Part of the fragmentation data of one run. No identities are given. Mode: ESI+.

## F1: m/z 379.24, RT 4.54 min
83.14,81
138.15,271
150.15,78
154.14,556
210.15,241
242.17,999
377.22,49
379.23,230

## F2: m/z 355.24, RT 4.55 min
84.17,34
122.17,34
126.16,115
134.16,34
148.17,60
152.16,53
164.16,86
166.17,51
178.17,155
180.15,95
192.18,100
196.18,133
207.19,25
233.20,27
249.19,81
251.21,66
265.22,93
282.19,38
337.23,70
355.24,999

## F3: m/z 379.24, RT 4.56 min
83.14,48
126.16,47
138.15,354
154.14,470
210.15,265
242.17,999
377.22,37
379.24,229

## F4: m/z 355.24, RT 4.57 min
84.17,38
100.16,26
126.16,119
148.17,57
152.16,47
164.16,87
166.17,48
176.16,57
178.17,171
180.15,75
182.16,66
192.18,96
194.16,48
196.18,126
207.19,24
232.17,32
249.19,66
251.21,77
265.22,81
282.20,55
337.23,82
355.24,999

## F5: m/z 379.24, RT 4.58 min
83.14,33
124.14,49
138.15,277
150.15,72
154.14,433
178.17,46
210.15,173
242.17,999
379.24,199

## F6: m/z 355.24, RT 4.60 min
84.17,34
122.17,21
126.16,155
148.17,67
152.16,56
164.16,82
166.17,60
176.16,60
178.17,207
180.15,88
192.18,104
196.18,154
198.15,34
207.19,28
233.20,29
249.19,71
251.20,80
265.22,104
272.18,39
282.20,56
337.23,72
355.24,999

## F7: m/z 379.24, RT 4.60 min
83.14,65
126.16,40
136.14,24
138.15,265
150.15,67
154.14,489
178.17,28
210.15,145
242.17,999
379.24,180

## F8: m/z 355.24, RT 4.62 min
84.17,33
100.16,20
126.16,129
134.16,24
148.17,49
152.16,52
160.17,29
164.16,71
166.17,39
178.17,153
180.15,83
192.18,125
194.16,54
196.18,126
207.19,20
249.19,54
251.21,73
265.22,92
272.18,34
282.19,52
337.23,94
355.24,999

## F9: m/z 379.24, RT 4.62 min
83.14,60
124.14,38
126.16,30
138.15,248
150.15,57
154.14,460
190.17,22
210.15,138
242.17,999
251.21,20
377.22,31
379.24,156

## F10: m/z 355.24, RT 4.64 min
84.17,33
126.16,145
134.16,26
148.17,68
152.16,56
164.16,87
166.17,50
176.16,47
178.17,152
180.15,88
182.16,60
192.18,112
196.18,146
198.16,22
207.19,32
231.18,23
249.19,61
251.21,64
265.22,85
282.20,49
337.23,83
355.24,999

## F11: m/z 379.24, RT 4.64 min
83.14,38
124.14,40
138.15,284
150.15,68
154.14,494
190.17,36
210.15,152
242.17,999
377.22,34
379.24,148

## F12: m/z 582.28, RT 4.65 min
126.16,999
152.16,28
199.15,42
249.19,35
564.27,116
582.28,316

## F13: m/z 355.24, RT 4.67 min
84.17,35
122.17,26
126.16,144
134.16,21
138.15,43
148.17,63
152.16,31
164.16,74
166.17,51
178.17,180
180.15,112
190.17,58
192.18,107
196.18,153
207.19,30
249.19,68
251.21,65
254.17,34
265.22,105
282.20,39
337.23,80
355.24,999

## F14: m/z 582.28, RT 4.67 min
126.16,999
152.16,32
199.15,35
249.19,57
564.27,110
582.28,411

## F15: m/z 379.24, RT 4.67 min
83.14,35
126.16,72
138.15,277
150.15,84
154.14,398
210.15,194
242.17,999
379.24,189

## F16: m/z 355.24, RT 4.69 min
84.17,34
100.16,21
126.16,179
134.16,28
148.17,65
152.16,44
164.16,77
178.17,188
180.15,97
192.18,125
194.16,52
196.18,132
198.15,24
207.19,28
249.19,58
251.21,76
254.17,50
265.22,120
272.18,43
282.20,39
337.23,89
355.24,999

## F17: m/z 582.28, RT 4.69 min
116.14,50
126.16,999
152.17,30
199.15,46
249.19,61
277.18,17
564.27,123
582.28,414

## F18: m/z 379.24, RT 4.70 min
83.14,40
138.15,269
154.14,444
242.17,999
377.22,82
379.24,209

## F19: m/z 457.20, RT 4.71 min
70.17,285
100.12,91
114.13,31
116.14,999
126.16,94
142.15,456
173.10,44
197.14,58
199.15,123
225.12,260
248.07,69
271.12,95
440.17,118

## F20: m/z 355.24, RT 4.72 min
126.16,199
134.16,35
148.17,64
152.16,47
164.16,77
166.17,54
176.16,53
178.17,176
180.15,108
182.16,71
190.17,80
192.18,151
194.16,65
196.18,146
249.19,62
251.21,65
254.17,49
265.22,114
272.18,54
282.20,55
337.23,85
355.24,999

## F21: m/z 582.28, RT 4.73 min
116.14,41
126.16,999
152.16,21
178.13,30
199.15,53
249.19,42
295.19,15
564.27,119
582.28,326

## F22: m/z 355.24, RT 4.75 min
84.17,33
126.16,129
138.15,43
148.17,64
152.16,38
164.16,68
166.17,47
176.16,47
178.17,172
180.15,90
182.16,62
190.17,69
192.18,107
194.16,60
196.18,140
249.19,51
251.21,67
265.22,117
272.18,33
282.20,49
337.23,92
355.24,999

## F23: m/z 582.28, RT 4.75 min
116.14,42
126.16,999
152.17,26
199.15,47
249.19,52
277.18,18
394.17,28
564.27,135
582.28,360

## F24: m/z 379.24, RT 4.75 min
83.14,49
138.15,306
150.15,103
154.14,485
210.15,253
224.16,38
242.17,999
377.22,81
379.24,171

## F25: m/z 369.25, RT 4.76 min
70.17,54
126.16,196
164.16,125
178.17,349
251.21,225
369.25,999

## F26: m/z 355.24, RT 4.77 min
84.17,38
126.16,105
138.15,42
148.17,54
152.16,50
164.16,69
166.17,50
176.16,43
178.17,157
180.15,100
192.18,130
194.16,65
196.18,144
207.19,28
249.19,56
251.21,55
254.17,39
265.22,112
272.18,41
282.20,48
337.23,93
355.24,999

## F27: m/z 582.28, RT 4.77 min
116.14,38
126.16,999
152.16,31
221.20,44
249.19,54
394.17,18
564.27,144
582.28,352

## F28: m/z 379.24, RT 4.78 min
83.14,57
126.16,41
138.15,289
154.14,440
210.15,211
224.17,31
242.17,999
377.22,61
379.24,195

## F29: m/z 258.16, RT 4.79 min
70.17,201
110.14,48
126.16,141
142.15,74
226.14,197
240.16,84
258.19,999

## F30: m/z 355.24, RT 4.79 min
126.16,78
138.15,33
148.17,59
152.16,50
164.16,53
166.17,46
176.16,32
178.17,152
180.15,81
182.16,64
190.17,67
192.18,123
194.16,59
196.18,150
249.19,51
251.21,49
254.17,44
265.22,113
272.18,39
282.20,41
337.23,93
355.24,999

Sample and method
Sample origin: Streptomyces sp.
Strain: SCSIO 001680 (strain 63)
Time: 12 days
Method: positive mode LC-MS/MS
Medium: SM10
Material: culture supernatant and cell pellet extract
Project: Streptomyces sp. SCSIO 001680 associated with nudibranch
MassIVE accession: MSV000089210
